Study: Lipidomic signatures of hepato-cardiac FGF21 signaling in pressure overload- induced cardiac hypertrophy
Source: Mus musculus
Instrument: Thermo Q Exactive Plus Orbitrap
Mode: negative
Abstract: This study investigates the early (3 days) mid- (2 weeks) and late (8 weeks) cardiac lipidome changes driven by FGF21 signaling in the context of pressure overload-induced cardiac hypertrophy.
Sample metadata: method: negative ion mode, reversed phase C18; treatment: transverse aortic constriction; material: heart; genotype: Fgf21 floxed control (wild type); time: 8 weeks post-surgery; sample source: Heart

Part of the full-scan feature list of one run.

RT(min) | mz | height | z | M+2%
9.44 | 892.471 | 2.0e5 | - | -
9.44 | 369.000 | 6.9e4 | - | -
9.47 | 844.470 | 2.3e5 | - | -
9.47 | 1486.086 | 1.9e5 | 1 | 50
9.47 | 859.618 | 1.4e5 | - | -
9.47 | 176.858 | 1.4e5 | - | -
9.47 | 403.022 | 6.3e4 | - | -
9.48 | 810.528 | 1.2e5 | - | -
9.50 | 815.630 | 4.3e5 | 1 | 18
9.50 | 181.856 | 9.7e4 | - | -
9.50 | 367.004 | 6.1e4 | - | -
9.51 | 920.421 | 4.3e5 | 1 | 40
9.51 | 918.421 | 3.4e5 | 1 | -
9.51 | 838.597 | 2.7e5 | 1 | -
9.51 | 917.421 | 2.7e5 | - | -
9.51 | 914.422 | 2.2e5 | 1 | 63
9.51 | 473.283 | 2.2e5 | - | -
9.51 | 176.858 | 2.1e5 | - | -
9.51 | 858.461 | 1.5e5 | - | -
9.51 | 211.849 | 1.2e5 | - | -
9.51 | 559.041 | 9.0e4 | - | -
9.51 | 840.471 | 8.2e4 | - | -
9.51 | 184.858 | 7.4e4 | - | -
9.51 | 463.023 | 6.9e4 | - | -
9.51 | 615.047 | 6.5e4 | - | -
9.51 | 675.047 | 6.3e4 | - | -
9.53 | 947.430 | 3.8e5 | - | -
9.53 | 581.527 | 3.5e5 | - | -
9.53 | 1028.871 | 2.6e5 | - | -
9.53 | 179.859 | 2.3e5 | - | -
9.53 | 214.851 | 1.3e5 | - | -
9.53 | 1044.858 | 1.0e5 | - | -
9.53 | 851.473 | 7.9e4 | - | -
9.53 | 477.038 | 7.6e4 | - | -
9.53 | 309.175 | 7.6e4 | - | -
9.53 | 212.845 | 7.4e4 | - | -
9.53 | 331.023 | 6.7e4 | - | -
9.53 | 413.026 | 6.7e4 | - | -
9.53 | 599.035 | 6.0e4 | - | -
9.55 | 214.846 | 1.3e5 | - | -
9.55 | 639.029 | 7.8e4 | - | -
9.55 | 230.988 | 6.3e4 | - | -
9.57 | 209.849 | 2.2e5 | - | -
9.57 | 182.856 | 1.8e5 | - | -
9.57 | 161.912 | 1.2e5 | - | -
9.57 | 843.536 | 1.1e5 | - | -
9.57 | 221.118 | 7.6e4 | - | -
9.57 | 349.013 | 7.3e4 | - | -
9.57 | 235.109 | 7.0e4 | - | -
9.57 | 269.002 | 7.0e4 | - | -
9.57 | 701.585 | 6.8e4 | - | -
9.57 | 589.068 | 6.7e4 | - | -
9.58 | 922.476 | 2.5e5 | - | -
9.58 | 850.470 | 1.1e5 | - | -
9.58 | 1326.072 | 9.0e4 | 1 | -
9.58 | 327.233 | 7.5e4 | - | -
9.58 | 353.201 | 6.9e4 | - | -
9.58 | 327.181 | 6.9e4 | - | -
9.58 | 773.838 | 6.0e4 | - | -
9.59 | 177.859 | 3.4e5 | - | -
9.59 | 729.616 | 3.3e5 | 1 | 26
9.59 | 872.477 | 2.9e5 | 1 | -
9.59 | 765.586 | 2.6e5 | - | -
9.59 | 752.552 | 2.4e5 | - | -
9.59 | 550.521 | 1.9e5 | - | -
9.59 | 1141.845 | 1.5e5 | - | -
9.59 | 325.181 | 1.3e5 | - | -
9.59 | 595.023 | 6.3e4 | - | -
9.60 | 780.555 | 4.1e5 | 1 | 15
9.60 | 725.642 | 3.1e5 | 1 | -
9.60 | 842.533 | 2.3e5 | - | -
9.60 | 586.498 | 1.5e5 | 1 | -
9.60 | 208.848 | 1.2e5 | - | -
9.60 | 180.855 | 1.2e5 | - | -
9.60 | 179.856 | 1.1e5 | - | -
9.60 | 597.019 | 9.8e4 | - | -
9.60 | 1132.733 | 8.3e4 | - | -
9.60 | 495.029 | 7.0e4 | - | -
9.60 | 1007.898 | 6.7e4 | 1 | -
9.60 | 299.016 | 6.0e4 | - | -
9.62 | 1027.867 | 3.1e5 | - | -
9.62 | 650.447 | 1.3e5 | - | -
9.62 | 725.402 | 1.2e5 | - | -
9.62 | 243.077 | 1.1e5 | - | -
9.62 | 900.487 | 9.0e4 | - | -
9.62 | 333.019 | 8.7e4 | - | -
9.62 | 1245.707 | 8.6e4 | - | -
9.62 | 543.047 | 6.8e4 | - | -
9.62 | 317.007 | 6.3e4 | - | -
9.63 | 212.849 | 3.9e5 | - | -
9.63 | 174.860 | 3.2e5 | - | -
9.63 | 474.286 | 1.3e5 | - | -
9.63 | 1085.724 | 7.9e4 | 1 | -
9.63 | 659.036 | 7.5e4 | - | -
9.63 | 211.846 | 7.4e4 | - | -
9.63 | 551.525 | 6.9e4 | - | -
9.63 | 609.039 | 6.8e4 | - | -
9.63 | 213.846 | 6.8e4 | - | -
9.63 | 523.041 | 6.1e4 | - | -
9.64 | 178.858 | 3.7e5 | - | -
